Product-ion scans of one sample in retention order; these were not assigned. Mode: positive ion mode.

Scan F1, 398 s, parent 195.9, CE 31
strong (>30%): 164.0

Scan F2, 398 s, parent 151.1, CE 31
strong (>30%): 133.0 107.1 132.0 123.1
medium (5-30%): 122.1 109.2 93.1 121.1
weak (<5%): 104.1 124.2

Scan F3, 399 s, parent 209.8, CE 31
strong (>30%): 177.9
medium (5-30%): 164.0 163.1

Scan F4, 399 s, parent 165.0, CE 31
strong (>30%): 133.0 132.0
medium (5-30%): 134.0 118.0
weak (<5%): 147.0

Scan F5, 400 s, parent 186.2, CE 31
strong (>30%): 170.1 167.1 110.0 169.0 168.2
medium (5-30%): 143.1 157.1 139.2 123.2 95.1 120.0 104.0 149.1 140.1 154.0 141.1 158.2 111.1 77.1 153.1 151.2 126.1 125.0 155.1 146.0 159.0 138.2 142.3

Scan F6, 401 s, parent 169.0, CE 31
strong (>30%): 151.1 141.1 137.1
medium (5-30%): 150.3 123.2 107.1 152.1 109.1 140.3 149.0
weak (<5%): 122.3 133.2

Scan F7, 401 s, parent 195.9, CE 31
strong (>30%): 164.0

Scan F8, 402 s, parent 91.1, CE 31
strong (>30%): 73.2
medium (5-30%): 72.1 63.1 79.0

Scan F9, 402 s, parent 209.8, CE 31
strong (>30%): 177.9
medium (5-30%): 164.0
weak (<5%): 163.0

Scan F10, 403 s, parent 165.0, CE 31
strong (>30%): 133.0 132.0
medium (5-30%): 134.0 118.1 146.9
weak (<5%): 149.9

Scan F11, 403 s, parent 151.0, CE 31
strong (>30%): 133.0 132.0 107.1
medium (5-30%): 123.1 109.2 122.1
weak (<5%): 93.2

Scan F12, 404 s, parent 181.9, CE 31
strong (>30%): 134.1 149.0 133.1 135.1
medium (5-30%): 163.1 150.0 164.0 136.1
weak (<5%): 162.0 153.2 154.2

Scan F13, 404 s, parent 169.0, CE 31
strong (>30%): 151.1 141.1
medium (5-30%): 137.0 150.3 123.1 140.3 107.1 152.2
weak (<5%): 109.2 149.0

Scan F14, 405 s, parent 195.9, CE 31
strong (>30%): 163.9

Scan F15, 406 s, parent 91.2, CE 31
strong (>30%): 73.1
medium (5-30%): 63.3
weak (<5%): 91.2

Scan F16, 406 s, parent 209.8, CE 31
strong (>30%): 177.9
medium (5-30%): 164.0 163.0
weak (<5%): 167.2 139.2

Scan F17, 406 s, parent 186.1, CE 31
strong (>30%): 170.0 167.1 169.1 110.2 168.2
medium (5-30%): 143.0 139.1 157.0 123.1 120.1 104.1 95.0 153.0 149.1 140.1 141.1 151.2 77.2 158.1 111.2 144.1
weak (<5%): 154.0 125.2 138.1 129.1 126.0 146.0 142.1

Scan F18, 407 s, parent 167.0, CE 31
strong (>30%): 135.0 120.1 149.0 121.1
medium (5-30%): 139.2 134.0 123.1 148.2 138.2 105.1 125.1 107.1 150.0 109.2
weak (<5%): 111.2 153.0 97.1 132.1 136.0 124.1 131.3 133.0

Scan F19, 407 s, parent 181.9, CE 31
strong (>30%): 134.1 149.0 133.1 135.1
medium (5-30%): 164.0 163.1 150.1 136.1
weak (<5%): 162.0 153.1 154.1

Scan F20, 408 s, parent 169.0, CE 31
strong (>30%): 151.1 141.2
medium (5-30%): 150.3 123.2 137.0 107.2 109.0 140.3 152.1

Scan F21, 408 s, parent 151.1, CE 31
strong (>30%): 133.0 131.9 107.1 123.1
medium (5-30%): 109.2 122.1
weak (<5%): 93.1

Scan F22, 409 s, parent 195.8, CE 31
strong (>30%): 163.9
weak (<5%): 178.0 177.0

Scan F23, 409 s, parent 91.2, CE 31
strong (>30%): 73.0

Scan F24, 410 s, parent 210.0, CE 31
strong (>30%): 177.9
medium (5-30%): 164.0
weak (<5%): 163.1 139.1

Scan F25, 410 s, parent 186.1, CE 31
strong (>30%): 170.0 167.0 169.1 110.0 168.2
medium (5-30%): 143.0 157.1 139.2 120.1 123.2 104.1 140.1 153.0 151.1 95.1 158.1 149.2 77.2 141.0 138.1 125.1 111.1 126.1
weak (<5%): 154.1 144.1 146.0 97.1

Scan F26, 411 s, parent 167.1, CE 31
strong (>30%): 120.1 149.0 134.9 121.1 139.1
medium (5-30%): 123.2 150.1 148.2 138.0 107.2 105.1 125.1 122.2 134.1 140.1 124.1
weak (<5%): 109.2 95.2 131.1 136.0 132.0 110.9

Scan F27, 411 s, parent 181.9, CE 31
strong (>30%): 134.2 133.1 135.1 148.9
medium (5-30%): 164.0 163.1 136.1
weak (<5%): 150.0 162.0 154.2

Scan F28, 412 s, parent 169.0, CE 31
strong (>30%): 151.1 141.1
medium (5-30%): 150.1 123.1 107.2 137.0 140.2 109.1
weak (<5%): 152.1 122.3

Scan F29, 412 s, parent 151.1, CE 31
strong (>30%): 131.9 133.0 107.1 123.1
medium (5-30%): 109.1 93.2 122.1

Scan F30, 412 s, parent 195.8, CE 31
strong (>30%): 163.9
medium (5-30%): 163.2 178.0 177.1
weak (<5%): 167.2 151.1

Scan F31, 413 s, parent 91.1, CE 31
strong (>30%): 73.1
medium (5-30%): 72.2
weak (<5%): 74.3

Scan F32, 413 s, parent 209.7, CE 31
strong (>30%): 178.0
medium (5-30%): 163.0 139.1 167.1 164.1 192.0
weak (<5%): 191.0 182.0

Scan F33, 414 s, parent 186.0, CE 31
strong (>30%): 170.1 167.1 169.1 110.1 168.2
medium (5-30%): 142.9 139.2 157.1 120.1 95.0 104.0 151.1 123.1 153.0 77.1 149.2 140.1 138.1 111.2 158.1 125.0
weak (<5%): 141.1 115.1 126.2 146.0 100.2

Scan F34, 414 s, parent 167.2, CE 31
strong (>30%): 120.1 149.0 121.1
medium (5-30%): 139.1 135.0 123.1 150.1 148.2 138.1 125.2 107.2 105.2 140.1 124.1
weak (<5%): 132.1 109.2 136.0 111.0 122.2 95.1

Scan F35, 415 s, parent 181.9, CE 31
strong (>30%): 134.1 133.1 135.1 164.0
medium (5-30%): 163.3 149.0
weak (<5%): 136.2 153.1 154.1

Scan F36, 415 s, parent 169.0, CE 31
strong (>30%): 151.1 141.2
medium (5-30%): 123.1 150.2 107.2 152.1 140.1 109.2
weak (<5%): 137.0

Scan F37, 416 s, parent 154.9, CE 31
strong (>30%): 137.1 136.0 123.1 109.1
medium (5-30%): 93.2 110.2 127.0 95.2 126.1 113.1 111.2 138.1 108.1
weak (<5%): 97.2 81.0 99.1 112.0

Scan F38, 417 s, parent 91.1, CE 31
strong (>30%): 73.1
medium (5-30%): 72.0
weak (<5%): 74.9 63.2

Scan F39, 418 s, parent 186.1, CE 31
strong (>30%): 170.0 169.0 167.1 110.1
medium (5-30%): 168.2 142.9 139.1 120.0 157.1 123.2 104.1 140.1 95.0 77.0 111.1 158.2 149.1 141.0
weak (<5%): 146.0 151.2 125.1 153.1 150.5 100.0

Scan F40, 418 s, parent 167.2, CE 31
strong (>30%): 120.1 149.1 121.2 139.1
medium (5-30%): 123.1 150.1 135.0 148.3 138.1 107.2 125.1 105.0 140.2 109.2 124.1 122.1 111.1
weak (<5%): 131.1 97.2 95.2 126.2 130.2

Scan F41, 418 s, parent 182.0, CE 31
strong (>30%): 134.2 163.9 133.1 135.1
medium (5-30%): 163.3 136.2 149.0
weak (<5%): 162.0 154.2 165.1

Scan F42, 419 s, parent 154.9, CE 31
strong (>30%): 137.0 136.0 109.1
medium (5-30%): 93.1 123.1 110.1 95.2 127.1 126.1 108.1 99.1 113.1 111.1 81.1
weak (<5%): 138.1 97.2 112.1

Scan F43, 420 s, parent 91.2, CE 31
strong (>30%): 73.1

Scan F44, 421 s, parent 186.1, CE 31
strong (>30%): 170.0 167.1 169.1 110.2
medium (5-30%): 168.2 142.9 157.0 139.1 120.1 123.2 95.1 104.0 140.1 77.1 125.1 151.1 141.1 158.1 145.9 153.1
weak (<5%): 149.2 111.2 138.1

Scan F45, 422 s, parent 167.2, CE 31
strong (>30%): 120.1 149.0 121.1 139.1
medium (5-30%): 150.1 148.2 123.1 125.2 138.1 107.2 135.1 105.1 124.1 111.2 140.2
weak (<5%): 97.2 95.2 109.1 122.2 131.1

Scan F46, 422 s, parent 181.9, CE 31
strong (>30%): 134.1 164.0 133.1 135.1
medium (5-30%): 163.3 136.2
weak (<5%): 149.0 154.2 161.9

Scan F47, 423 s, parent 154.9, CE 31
strong (>30%): 135.9 137.1 109.1
medium (5-30%): 93.2 110.2 95.1 127.1 111.1 126.1 113.1 97.1 123.1
weak (<5%): 99.1 138.1 108.1 81.1

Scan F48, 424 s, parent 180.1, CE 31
strong (>30%): 163.1 162.0 133.1 134.1 151.0
medium (5-30%): 161.2 135.1 152.1 147.0 132.3 150.2 105.1 148.0 137.2
weak (<5%): 145.1 123.1 165.2

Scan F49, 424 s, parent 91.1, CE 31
strong (>30%): 73.1
medium (5-30%): 72.2

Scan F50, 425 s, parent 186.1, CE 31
strong (>30%): 170.0 167.1 169.1 110.1
medium (5-30%): 168.3 143.0 139.1 157.2 104.1 120.1 95.1 123.2 140.1 151.2 77.1
weak (<5%): 158.2 111.1 146.0 141.1 153.1 149.1 125.0

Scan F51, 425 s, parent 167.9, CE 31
strong (>30%): 150.1 149.0 121.1 139.1
medium (5-30%): 140.1 151.2 123.1 125.1 122.2 107.1 105.1 126.2
weak (<5%): 111.1 135.0 109.2 131.2 95.1 124.0

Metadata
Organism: Rattus norvegicus
Instrument: Thermo Q Exactive Orbitrap
Method: positive mode, reversed phase C18-PFP
Material: brain tissue
This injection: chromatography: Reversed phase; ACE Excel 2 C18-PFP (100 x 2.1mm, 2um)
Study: Cocaine administration and withdrawal
Repository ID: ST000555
